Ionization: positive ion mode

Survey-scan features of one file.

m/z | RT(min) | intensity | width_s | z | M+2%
594.581 | 14.38 | 9.0e0 | 6 | - | -
539.188 | 14.39 | 4.6e1 | 6 | - | -
114.012 | 14.39 | 9.1e0 | 4 | - | -
536.198 | 14.39 | 8.4e0 | 6 | - | -
243.886 | 14.40 | 4.6e1 | 5 | - | -
138.984 | 14.40 | 1.6e1 | 4 | - | -
483.280 | 14.40 | 1.2e1 | 3 | - | -
505.254 | 14.41 | 4.4e1 | 18 | - | -
312.262 | 14.41 | 1.1e1 | 8 | - | -
138.976 | 14.41 | 1.0e1 | 6 | - | -
641.122 | 14.42 | 1.4e1 | 3 | - | -
101.072 | 14.43 | 2.5e1 | 8 | - | -
443.333 | 14.43 | 1.4e1 | 7 | - | -
480.456 | 14.43 | 1.4e1 | 7 | - | -
527.427 | 14.43 | 6.1e0 | 4 | - | -
448.260 | 14.44 | 4.0e1 | 3 | - | -
518.460 | 14.44 | 7.1e0 | 4 | - | -
340.352 | 14.44 | 6.1e0 | 5 | - | -
250.858 | 14.44 | 6.1e0 | 5 | - | -
145.954 | 14.45 | 2.0e1 | 5 | - | -
313.898 | 14.46 | 1.5e1 | 4 | - | -
144.975 | 14.46 | 1.4e1 | 7 | - | -
658.509 | 14.46 | 1.1e1 | 5 | - | -
242.881 | 14.46 | 1.0e1 | 4 | - | -
101.503 | 14.46 | 9.1e0 | 4 | - | -
687.136 | 14.46 | 8.1e0 | 4 | - | -
364.338 | 14.46 | 8.1e0 | 5 | - | -
586.426 | 14.46 | 6.1e0 | 4 | - | -
165.991 | 14.47 | 2.2e1 | 17 | - | -
578.177 | 14.47 | 1.9e1 | 4 | - | -
153.965 | 14.47 | 6.1e0 | 4 | - | -
101.068 | 14.48 | 2.1e1 | 3 | - | -
506.250 | 14.48 | 1.1e1 | 6 | - | -
614.453 | 14.48 | 1.1e1 | 6 | - | -
556.440 | 14.48 | 7.1e0 | 3 | - | -
110.520 | 14.48 | 6.1e0 | 4 | - | -
110.019 | 14.49 | 4.1e1 | 47 | - | -
271.095 | 14.49 | 1.8e1 | 3 | - | -
270.600 | 14.49 | 9.1e0 | 4 | - | -
102.125 | 14.49 | 6.1e0 | 3 | - | -
241.884 | 14.49 | 3.7e1 | 7 | - | -
113.961 | 14.49 | 1.9e1 | 4 | - | -
100.958 | 14.49 | 8.1e0 | 5 | - | -
101.967 | 14.49 | 6.1e0 | 5 | - | -
110.017 | 14.50 | 4.3e1 | 7 | - | -
114.015 | 14.50 | 1.0e1 | 3 | - | -
522.505 | 14.50 | 9.7e0 | 5 | - | -
155.001 | 14.50 | 6.1e0 | 5 | - | -
145.957 | 14.51 | 2.6e1 | 3 | - | -
753.428 | 14.51 | 1.1e1 | 3 | - | -
540.548 | 14.51 | 1.0e1 | 3 | - | -
385.282 | 14.51 | 8.5e0 | 4 | - | -
183.974 | 14.51 | 8.1e0 | 6 | - | -
564.534 | 14.51 | 7.1e0 | 3 | - | -
553.555 | 14.51 | 5.1e0 | 4 | - | -
223.988 | 14.52 | 3.5e1 | 5 | - | -
117.961 | 14.52 | 1.5e1 | 4 | - | -
291.609 | 14.52 | 8.1e0 | 4 | - | -
546.508 | 14.53 | 9.1e0 | 4 | - | -
528.410 | 14.53 | 7.7e0 | 5 | - | -
182.964 | 14.54 | 4.4e1 | 5 | - | -
541.190 | 14.54 | 3.0e1 | 13 | - | -
443.332 | 14.54 | 7.8e0 | 4 | - | -
149.020 | 14.54 | 6.7e0 | 5 | - | -
115.965 | 14.54 | 3.0e1 | 31 | - | -
492.445 | 14.54 | 1.4e1 | 3 | - | -
604.585 | 14.54 | 1.0e1 | 7 | - | -
578.552 | 14.54 | 9.1e0 | 5 | - | -
367.196 | 14.55 | 1.9e1 | 3 | - | -
562.533 | 14.55 | 1.4e1 | 3 | - | -
522.486 | 14.55 | 1.3e1 | 3 | - | -
125.970 | 14.55 | 1.2e1 | 3 | - | -
509.446 | 14.55 | 6.1e0 | 4 | - | -
158.964 | 14.56 | 2.4e1 | 6 | - | -
494.473 | 14.56 | 1.2e1 | 7 | - | -
570.476 | 14.56 | 9.1e0 | 3 | - | -
337.273 | 14.56 | 9.1e0 | 6 | - | -
185.986 | 14.56 | 8.2e0 | 4 | - | -
284.913 | 14.57 | 2.9e1 | 12 | - | -
100.011 | 14.57 | 2.1e1 | 23 | - | -
560.504 | 14.57 | 8.1e0 | 6 | - | -
506.467 | 14.58 | 1.3e1 | 5 | - | -
606.578 | 14.58 | 9.1e0 | 6 | - | -
538.186 | 14.58 | 9.1e0 | 4 | - | -
485.282 | 14.59 | 9.1e0 | 4 | - | -
536.515 | 14.59 | 7.1e0 | 4 | - | -
178.988 | 14.60 | 9.3e0 | 8 | - | -
112.089 | 14.60 | 7.1e0 | 5 | - | -
433.232 | 14.60 | 7.1e0 | 4 | - | -
112.514 | 14.60 | 2.8e1 | 4 | - | -
165.991 | 14.60 | 2.2e1 | 17 | - | -
138.978 | 14.60 | 1.7e1 | 6 | - | -
534.476 | 14.60 | 1.0e1 | 4 | - | -
364.331 | 14.60 | 9.1e0 | 4 | - | -
144.979 | 14.61 | 1.6e1 | 5 | - | -
302.972 | 14.61 | 1.3e1 | 6 | - | -
574.525 | 14.61 | 5.1e0 | 3 | - | -
270.095 | 14.62 | 4.1e1 | 13 | - | -
483.275 | 14.62 | 1.7e1 | 5 | - | -
538.527 | 14.62 | 1.4e1 | 4 | - | -
